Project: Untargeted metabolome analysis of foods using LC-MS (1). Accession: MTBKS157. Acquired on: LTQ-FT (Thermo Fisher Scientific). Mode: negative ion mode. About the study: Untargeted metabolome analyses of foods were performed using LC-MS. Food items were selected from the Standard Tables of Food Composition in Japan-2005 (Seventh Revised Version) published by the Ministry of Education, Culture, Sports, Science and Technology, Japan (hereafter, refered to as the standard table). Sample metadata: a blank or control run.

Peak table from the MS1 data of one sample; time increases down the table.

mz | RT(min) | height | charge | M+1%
394.620 | 100.61 | 2.0e3 | - | -
552.468 | 100.61 | 2.0e3 | - | -
1035.844 | 100.61 | 1.7e3 | - | -
612.304 | 100.61 | 1.3e3 | - | -
742.533 | 100.61 | 1.1e3 | - | -
633.513 | 100.61 | 6.8e2 | - | -
661.508 | 100.65 | 1.7e3 | - | -
801.530 | 100.65 | 1.4e3 | - | -
345.228 | 100.65 | 1.4e3 | - | -
446.224 | 100.65 | 1.4e3 | - | -
517.243 | 100.65 | 1.3e3 | - | -
643.319 | 100.65 | 1.2e3 | - | -
785.509 | 100.65 | 1.1e3 | - | -
435.206 | 100.65 | 8.2e2 | - | -
576.325 | 100.70 | 1.8e3 | - | -
520.967 | 100.70 | 1.5e3 | - | -
443.302 | 100.70 | 1.4e3 | - | -
517.474 | 100.70 | 1.3e3 | - | -
488.254 | 100.70 | 1.2e3 | - | -
679.522 | 100.70 | 8.6e2 | - | -
493.225 | 100.74 | 2.2e3 | - | -
403.216 | 100.74 | 2.0e3 | - | -
427.210 | 100.74 | 1.9e3 | - | -
439.193 | 100.74 | 1.6e3 | - | -
424.984 | 100.74 | 1.4e3 | - | -
487.233 | 100.74 | 1.3e3 | - | -
701.559 | 100.74 | 1.1e3 | - | -
435.224 | 100.74 | 1.1e3 | - | -
327.218 | 100.74 | 8.6e2 | - | -
347.244 | 100.74 | 8.3e2 | - | -
479.855 | 100.78 | 2.0e3 | - | -
552.476 | 100.78 | 1.9e3 | - | -
395.239 | 100.78 | 1.5e3 | - | -
358.250 | 100.78 | 1.4e3 | - | -
564.132 | 100.78 | 1.4e3 | - | -
521.183 | 100.78 | 1.3e3 | - | -
1165.993 | 100.78 | 1.3e3 | - | -
422.797 | 100.78 | 1.3e3 | - | -
461.313 | 100.78 | 1.1e3 | - | -
472.277 | 100.78 | 9.8e2 | - | -
503.173 | 100.78 | 9.2e2 | - | -
279.233 | 100.82 | 9.8e2 | - | -
518.094 | 100.87 | 1.8e3 | - | -
517.224 | 100.87 | 1.7e3 | - | -
745.547 | 100.87 | 1.6e3 | - | -
480.173 | 100.87 | 1.5e3 | - | -
297.153 | 100.91 | 2.2e3 | - | -
824.146 | 100.91 | 1.9e3 | - | -
475.250 | 100.91 | 1.6e3 | - | -
690.505 | 100.91 | 8.4e2 | - | -
487.250 | 100.95 | 1.6e3 | - | -
489.210 | 100.95 | 1.6e3 | - | -
381.260 | 100.95 | 1.4e3 | - | -
460.375 | 100.95 | 1.4e3 | - | -
520.089 | 100.95 | 1.4e3 | - | -
344.271 | 100.95 | 1.4e3 | - | -
283.228 | 100.95 | 1.3e3 | - | -
514.243 | 100.95 | 1.1e3 | - | -
747.510 | 100.95 | 8.3e2 | - | -
476.218 | 100.99 | 2.0e3 | - | -
453.253 | 100.99 | 1.9e3 | - | -
455.279 | 100.99 | 1.6e3 | - | -
448.542 | 100.99 | 1.5e3 | - | -
373.242 | 100.99 | 1.1e3 | - | -
541.251 | 100.99 | 8.1e2 | - | -
706.502 | 101.04 | 1.9e3 | - | -
496.350 | 101.04 | 1.9e3 | - | -
625.523 | 101.04 | 1.8e3 | - | -
239.238 | 101.04 | 1.7e3 | - | -
480.708 | 101.04 | 1.7e3 | - | -
1194.930 | 101.04 | 1.3e3 | - | -
419.266 | 101.04 | 1.3e3 | - | -
413.250 | 101.04 | 1.3e3 | - | -
471.264 | 101.04 | 1.2e3 | - | -
614.044 | 101.04 | 1.2e3 | - | -
481.244 | 101.04 | 1.2e3 | - | -
481.352 | 101.04 | 1.1e3 | - | -
468.236 | 101.08 | 1.7e3 | - | -
480.816 | 101.08 | 1.5e3 | - | -
471.292 | 101.08 | 1.3e3 | - | -
787.498 | 101.08 | 1.3e3 | - | -
422.797 | 101.08 | 1.2e3 | - | -
431.266 | 101.08 | 1.1e3 | - | -
576.325 | 101.12 | 1.7e3 | - | -
421.245 | 101.12 | 1.6e3 | - | -
329.234 | 101.12 | 1.4e3 | - | -
397.249 | 101.12 | 1.3e3 | - | -
800.537 | 101.12 | 1.3e3 | - | -
755.498 | 101.12 | 1.3e3 | - | -
482.212 | 101.12 | 1.2e3 | - | -
541.316 | 101.12 | 1.1e3 | - | -
659.494 | 101.12 | 8.6e2 | - | -
548.194 | 101.16 | 1.8e3 | - | -
691.500 | 101.16 | 1.6e3 | - | -
440.286 | 101.16 | 1.3e3 | - | -
303.200 | 101.21 | 1.4e3 | - | -
1104.870 | 101.21 | 1.2e3 | - | -
1117.147 | 101.21 | 1.2e3 | - | -
521.093 | 101.21 | 1.1e3 | - | -
424.954 | 101.25 | 1.9e3 | - | -
633.514 | 101.25 | 1.4e3 | - | -
819.488 | 101.25 | 1.1e3 | - | -
375.258 | 101.29 | 2.0e3 | - | -
421.227 | 101.29 | 1.7e3 | - | -
563.544 | 101.29 | 1.5e3 | - | -
788.456 | 101.29 | 1.4e3 | - | -
516.852 | 101.29 | 1.4e3 | - | -
638.074 | 101.29 | 1.3e3 | - | -
635.287 | 101.29 | 1.2e3 | - | -
790.492 | 101.29 | 1.1e3 | - | -
559.019 | 101.33 | 1.6e3 | - | -
358.250 | 101.33 | 1.6e3 | - | -
357.211 | 101.33 | 1.0e3 | - | -
337.133 | 101.33 | 8.0e2 | - | -
422.798 | 101.38 | 1.3e3 | - | -
489.210 | 101.38 | 1.2e3 | - | -
500.159 | 101.38 | 1.1e3 | - | -
502.214 | 101.42 | 1.8e3 | - | -
765.538 | 101.42 | 1.7e3 | - | -
279.233 | 101.42 | 1.5e3 | - | -
407.260 | 101.42 | 1.3e3 | - | -
163.851 | 101.42 | 1.2e3 | - | -
545.211 | 101.42 | 1.0e3 | - | -
1101.272 | 101.42 | 9.9e2 | - | -
552.448 | 101.46 | 2.2e3 | - | -
518.716 | 101.46 | 2.0e3 | - | -
779.518 | 101.46 | 2.0e3 | - | -
789.202 | 101.46 | 1.9e3 | - | -
267.233 | 101.46 | 1.2e3 | - | -
422.267 | 101.46 | 1.0e3 | - | -
544.967 | 101.46 | 1.0e3 | - | -
445.185 | 101.46 | 1.0e3 | - | -
438.253 | 101.46 | 8.8e2 | - | -
472.277 | 101.51 | 2.1e3 | - | -
502.224 | 101.51 | 1.3e3 | - | -
739.523 | 101.51 | 1.2e3 | - | -
515.264 | 101.51 | 9.9e2 | - | -
394.602 | 101.55 | 2.2e3 | - | -
747.528 | 101.55 | 1.9e3 | - | -
446.225 | 101.55 | 1.9e3 | - | -
424.956 | 101.55 | 1.8e3 | 3 | 59
414.235 | 101.55 | 1.6e3 | - | -
431.266 | 101.55 | 1.3e3 | - | -
273.207 | 101.55 | 1.1e3 | - | -
541.252 | 101.55 | 1.1e3 | - | -
419.266 | 101.55 | 9.4e2 | - | -
521.333 | 101.55 | 9.0e2 | - | -
747.871 | 101.59 | 2.0e3 | - | -
470.243 | 101.59 | 1.6e3 | - | -
359.262 | 101.59 | 1.6e3 | - | -
957.836 | 101.59 | 1.5e3 | - | -
487.233 | 101.59 | 1.2e3 | - | -
435.297 | 101.59 | 1.1e3 | - | -
670.716 | 101.63 | 1.7e3 | - | -
719.478 | 101.63 | 1.6e3 | - | -
660.532 | 101.63 | 1.5e3 | - | -
521.096 | 101.63 | 1.5e3 | - | -
755.498 | 101.63 | 1.3e3 | - | -
690.507 | 101.63 | 1.2e3 | - | -
448.299 | 101.63 | 1.1e3 | - | -
413.195 | 101.67 | 1.6e3 | - | -
563.249 | 101.67 | 1.5e3 | - | -
519.241 | 101.67 | 1.5e3 | - | -
518.217 | 101.67 | 1.2e3 | - | -
471.258 | 101.67 | 9.4e2 | - | -
453.264 | 101.72 | 2.1e3 | - | -
432.245 | 101.72 | 2.1e3 | - | -
721.512 | 101.72 | 2.0e3 | - | -
295.228 | 101.72 | 2.0e3 | - | -
1110.023 | 101.72 | 1.9e3 | - | -
483.724 | 101.72 | 1.7e3 | - | -
751.559 | 101.72 | 1.7e3 | 1 | 69
517.472 | 101.72 | 1.3e3 | - | -
797.545 | 101.72 | 1.2e3 | - | -
1094.242 | 101.72 | 9.5e2 | - | -
394.615 | 101.76 | 1.9e3 | - | -
653.498 | 101.76 | 1.8e3 | - | -
424.965 | 101.76 | 1.7e3 | - | -
427.229 | 101.76 | 1.4e3 | - | -
471.292 | 101.76 | 1.1e3 | - | -
315.250 | 101.76 | 1.0e3 | - | -
453.235 | 101.76 | 8.9e2 | - | -
443.234 | 101.76 | 8.5e2 | - | -
853.609 | 101.80 | 1.6e3 | - | -
743.526 | 101.80 | 1.4e3 | - | -
757.524 | 101.80 | 1.3e3 | - | -
637.503 | 101.80 | 1.3e3 | - | -
481.303 | 101.80 | 9.6e2 | - | -
439.273 | 101.80 | 9.1e2 | - | -
615.521 | 101.84 | 2.1e3 | - | -
719.569 | 101.84 | 1.7e3 | - | -
281.249 | 101.84 | 1.7e3 | - | -
442.266 | 101.84 | 1.6e3 | - | -
577.228 | 101.84 | 1.1e3 | - | -
429.214 | 101.84 | 9.5e2 | - | -
339.200 | 101.89 | 2.1e3 | - | -
516.728 | 101.89 | 1.4e3 | - | -
516.852 | 101.89 | 1.3e3 | - | -
693.481 | 101.89 | 8.3e2 | - | -
826.450 | 101.93 | 1.9e3 | - | -
552.189 | 101.93 | 1.8e3 | - | -
518.093 | 101.93 | 1.6e3 | - | -
789.446 | 101.93 | 1.6e3 | - | -
480.815 | 101.93 | 1.4e3 | - | -
500.159 | 101.93 | 1.3e3 | - | -
818.435 | 101.93 | 1.3e3 | - | -
329.234 | 101.93 | 1.3e3 | - | -
225.062 | 101.93 | 8.8e2 | - | -
331.249 | 101.97 | 2.2e3 | - | -
868.450 | 101.97 | 2.0e3 | - | -
782.454 | 101.97 | 2.0e3 | 1 | 79
1099.274 | 101.97 | 1.7e3 | - | -
520.970 | 101.97 | 1.7e3 | - | -
480.708 | 101.97 | 1.6e3 | - | -
734.551 | 101.97 | 1.4e3 | - | -
481.351 | 101.97 | 1.3e3 | - | -
542.160 | 101.97 | 1.2e3 | - | -
127.332 | 101.97 | 1.1e3 | - | -
775.518 | 101.97 | 9.6e2 | - | -
643.319 | 102.01 | 1.9e3 | - | -
779.500 | 102.01 | 1.4e3 | - | -
564.134 | 102.01 | 1.3e3 | - | -
506.379 | 102.01 | 1.1e3 | - | -
701.540 | 102.01 | 1.0e3 | - | -
690.578 | 102.06 | 1.7e3 | - | -
679.501 | 102.10 | 2.2e3 | - | -
395.239 | 102.10 | 1.5e3 | - | -
1101.272 | 102.10 | 1.4e3 | - | -
414.235 | 102.10 | 9.6e2 | - | -
701.558 | 102.14 | 1.9e3 | - | -
426.243 | 102.14 | 1.7e3 | - | -
481.303 | 102.14 | 1.6e3 | - | -
439.193 | 102.14 | 1.4e3 | - | -
460.383 | 102.14 | 1.3e3 | - | -
471.263 | 102.14 | 1.3e3 | - | -
747.510 | 102.14 | 1.3e3 | - | -
443.302 | 102.14 | 9.9e2 | - | -
715.538 | 102.14 | 9.4e2 | - | -
708.516 | 102.14 | 8.9e2 | - | -
733.530 | 102.18 | 1.8e3 | - | -
493.285 | 102.18 | 1.4e3 | - | -
299.255 | 102.18 | 1.3e3 | - | -
849.077 | 102.18 | 1.2e3 | - | -
358.250 | 102.18 | 1.0e3 | - | -
498.348 | 102.18 | 1.0e3 | - | -
780.539 | 102.18 | 9.4e2 | - | -
163.847 | 102.18 | 7.6e2 | - | -
552.457 | 102.23 | 1.9e3 | - | -
394.614 | 102.23 | 1.8e3 | - | -
502.232 | 102.23 | 1.4e3 | - | -
345.228 | 102.23 | 1.1e3 | - | -
544.967 | 102.23 | 1.1e3 | - | -
367.247 | 102.27 | 2.1e3 | - | -
552.444 | 102.27 | 2.0e3 | - | -
432.245 | 102.27 | 1.6e3 | - | -
1117.265 | 102.27 | 1.5e3 | - | -
285.207 | 102.27 | 1.2e3 | - | -
683.707 | 102.27 | 1.1e3 | - | -
445.250 | 102.31 | 1.2e3 | - | -
442.284 | 102.31 | 1.0e3 | - | -
690.507 | 102.35 | 1.7e3 | - | -
789.199 | 102.35 | 1.6e3 | - | -
566.346 | 102.35 | 1.2e3 | - | -
487.250 | 102.35 | 1.1e3 | - | -
1093.242 | 102.40 | 1.9e3 | 1 | 63
479.852 | 102.40 | 1.9e3 | - | -
394.606 | 102.40 | 1.9e3 | - | -
301.266 | 102.40 | 1.7e3 | - | -
631.499 | 102.40 | 1.5e3 | - | -
1109.942 | 102.40 | 1.5e3 | - | -
973.832 | 102.40 | 1.4e3 | - | -
422.799 | 102.40 | 1.3e3 | - | -
634.292 | 102.40 | 1.3e3 | - | -
442.267 | 102.40 | 1.3e3 | - | -
704.572 | 102.40 | 1.3e3 | - | -
655.552 | 102.40 | 1.2e3 | - | -
843.535 | 102.40 | 1.0e3 | - | -
724.518 | 102.40 | 1.0e3 | - | -
518.264 | 102.44 | 1.8e3 | - | -
611.956 | 102.44 | 1.7e3 | - | -
739.523 | 102.44 | 1.7e3 | - | -
694.538 | 102.44 | 1.6e3 | - | -
517.472 | 102.44 | 1.5e3 | - | -
460.373 | 102.44 | 1.4e3 | - | -
920.735 | 102.44 | 1.4e3 | - | -
297.153 | 102.44 | 1.2e3 | - | -
953.756 | 102.44 | 1.1e3 | - | -
565.611 | 102.48 | 1.9e3 | - | -
721.493 | 102.48 | 1.6e3 | - | -
472.276 | 102.48 | 1.6e3 | - | -
958.409 | 102.48 | 1.3e3 | - | -
440.188 | 102.48 | 1.3e3 | - | -
768.502 | 102.52 | 1.9e3 | - | -
357.218 | 102.52 | 1.7e3 | - | -
838.617 | 102.52 | 1.5e3 | - | -
781.551 | 102.52 | 1.4e3 | - | -
609.536 | 102.52 | 1.3e3 | - | -
787.499 | 102.52 | 1.3e3 | - | -
469.229 | 102.52 | 1.2e3 | - | -
516.852 | 102.52 | 1.2e3 | - | -
789.184 | 102.57 | 2.0e3 | - | -
703.482 | 102.57 | 1.5e3 | - | -
765.538 | 102.57 | 1.5e3 | - | -
1100.274 | 102.57 | 1.4e3 | - | -
450.226 | 102.57 | 1.3e3 | - | -
447.243 | 102.57 | 1.2e3 | - | -
368.250 | 102.57 | 1.2e3 | - | -
595.239 | 102.57 | 1.2e3 | - | -
709.474 | 102.57 | 1.0e3 | - | -
483.274 | 102.57 | 9.0e2 | - | -
819.603 | 102.61 | 2.1e3 | - | -
483.725 | 102.61 | 2.1e3 | - | -
1381.042 | 102.61 | 2.0e3 | - | -
735.564 | 102.61 | 1.8e3 | - | -
424.952 | 102.61 | 1.7e3 | - | -
974.832 | 102.61 | 1.4e3 | - | -
481.996 | 102.61 | 1.2e3 | - | -
584.357 | 102.61 | 1.0e3 | - | -
500.159 | 102.61 | 9.5e2 | - | -
345.265 | 102.65 | 2.2e3 | - | -
775.520 | 102.65 | 2.2e3 | - | -
629.555 | 102.65 | 2.0e3 | - | -
518.965 | 102.65 | 2.0e3 | - | -
837.219 | 102.65 | 1.8e3 | - | -
407.261 | 102.65 | 1.6e3 | - | -
518.591 | 102.65 | 1.5e3 | - | -
299.263 | 102.65 | 1.4e3 | - | -
460.364 | 102.65 | 1.2e3 | - | -
559.453 | 102.65 | 1.1e3 | - | -
455.275 | 102.69 | 2.0e3 | - | -
552.436 | 102.69 | 1.9e3 | - | -
514.241 | 102.69 | 1.3e3 | - | -
515.863 | 102.69 | 1.2e3 | - | -
598.317 | 102.69 | 9.8e2 | - | -
413.250 | 102.69 | 9.4e2 | - | -
516.728 | 102.73 | 1.3e3 | - | -
489.211 | 102.73 | 1.1e3 | - | -
816.437 | 102.73 | 1.1e3 | - | -
519.241 | 102.78 | 1.6e3 | - | -
570.199 | 102.78 | 1.6e3 | - | -
837.482 | 102.78 | 1.6e3 | - | -
782.454 | 102.78 | 1.6e3 | - | -
789.444 | 102.78 | 1.6e3 | - | -
429.214 | 102.78 | 1.3e3 | - | -
619.274 | 102.78 | 1.2e3 | - | -
854.489 | 102.78 | 1.2e3 | - | -
542.160 | 102.78 | 1.1e3 | - | -
707.310 | 102.78 | 7.9e2 | - | -
506.380 | 102.82 | 1.4e3 | - | -
389.255 | 102.86 | 1.9e3 | - | -
788.456 | 102.86 | 1.3e3 | - | -
443.235 | 102.86 | 1.3e3 | - | -
317.215 | 102.86 | 1.2e3 | - | -
1265.989 | 102.86 | 1.2e3 | - | -
456.264 | 102.86 | 1.1e3 | - | -
443.233 | 102.86 | 9.7e2 | - | -
691.527 | 102.86 | 9.7e2 | - | -
475.328 | 102.86 | 8.6e2 | - | -
395.239 | 102.86 | 7.4e2 | - | -
541.316 | 102.91 | 2.1e3 | - | -
344.271 | 102.91 | 1.7e3 | - | -
871.617 | 102.91 | 1.6e3 | - | -
472.277 | 102.91 | 1.6e3 | - | -
518.266 | 102.91 | 1.5e3 | - | -
773.520 | 102.91 | 1.4e3 | - | -
329.252 | 102.91 | 1.4e3 | - | -
504.212 | 102.91 | 1.4e3 | - | -
747.511 | 102.91 | 1.2e3 | - | -
343.231 | 102.91 | 7.9e2 | - | -
743.509 | 102.91 | 7.1e2 | - | -
748.148 | 102.95 | 2.2e3 | - | -
448.300 | 102.95 | 1.3e3 | - | -
780.461 | 102.95 | 1.2e3 | - | -
521.334 | 102.95 | 1.1e3 | - | -
432.245 | 102.95 | 1.1e3 | - | -
254.257 | 102.95 | 1.0e3 | - | -
613.846 | 102.99 | 2.2e3 | - | -
502.288 | 102.99 | 1.8e3 | - | -
898.166 | 102.99 | 1.7e3 | - | -
552.462 | 102.99 | 1.5e3 | - | -
394.617 | 102.99 | 1.4e3 | - | -
789.224 | 102.99 | 1.3e3 | - | -
311.223 | 102.99 | 1.2e3 | - | -
424.973 | 102.99 | 1.2e3 | - | -
537.347 | 102.99 | 1.1e3 | - | -
701.541 | 102.99 | 9.9e2 | - | -
465.253 | 103.04 | 1.9e3 | - | -
444.228 | 103.04 | 1.7e3 | - | -
712.541 | 103.04 | 1.3e3 | - | -
493.284 | 103.04 | 1.2e3 | - | -
481.244 | 103.04 | 1.1e3 | - | -
765.520 | 103.08 | 1.6e3 | - | -
468.236 | 103.08 | 1.5e3 | - | -
1381.099 | 103.08 | 1.5e3 | - | -
456.271 | 103.08 | 1.5e3 | - | -
316.258 | 103.08 | 1.5e3 | - | -
756.513 | 103.08 | 1.4e3 | - | -
801.479 | 103.08 | 1.3e3 | - | -
518.217 | 103.08 | 1.1e3 | - | -
501.212 | 103.08 | 9.4e2 | - | -
